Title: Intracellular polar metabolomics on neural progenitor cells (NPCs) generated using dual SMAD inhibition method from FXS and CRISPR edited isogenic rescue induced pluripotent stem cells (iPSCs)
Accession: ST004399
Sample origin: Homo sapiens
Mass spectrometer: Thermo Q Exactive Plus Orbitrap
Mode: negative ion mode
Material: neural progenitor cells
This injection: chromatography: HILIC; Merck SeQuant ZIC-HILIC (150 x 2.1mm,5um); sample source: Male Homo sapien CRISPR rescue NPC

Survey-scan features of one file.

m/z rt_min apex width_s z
133.051 2.72 1.4e6 7 -
105.045 2.72 1.3e6 24 1
136.050 2.72 1.3e6 19 1
122.035 2.72 1.2e6 19 -
163.062 2.72 1.2e6 39 1
159.067 2.72 1.1e6 19 -
150.066 2.72 1.1e6 17 -
82.040 2.72 1.1e6 19 -
124.050 2.72 1.1e6 7 -
186.078 2.72 1.0e6 19 -
83.024 2.86 4.9e6 39 -
82.028 2.86 1.6e6 17 -
131.035 2.91 1.8e6 9 -
154.946 2.93 1.4e6 30 -
101.060 2.96 2.3e6 27 1
106.040 3.00 1.3e7 7 -
94.979 3.00 8.3e6 7 -
131.035 3.00 1.1e6 9 -
190.054 3.03 3.8e6 30 -
121.028 3.10 2.1e6 19 1
94.979 3.12 8.2e6 6 -
131.035 3.12 1.6e6 7 1
134.046 3.17 9.5e6 9 -
353.049 3.17 2.9e6 13 1
82.945 3.19 7.6e6 10 1
131.035 3.19 1.8e6 6 -
126.935 3.22 2.0e7 11 1
161.045 3.22 3.7e6 9 -
130.929 3.22 2.4e6 11 -
82.945 3.24 7.8e6 11 -
106.040 3.27 2.1e7 16 -
133.051 3.27 1.6e6 6 -
90.008 3.27 1.2e6 53 -
134.046 3.29 9.4e6 11 -
125.023 3.31 1.5e6 26 -
176.038 3.34 1.0e6 20 -
94.979 3.41 8.7e6 9 -
220.028 3.41 2.2e6 14 1
133.051 3.46 1.1e6 9 -
134.046 3.60 9.5e6 7 -
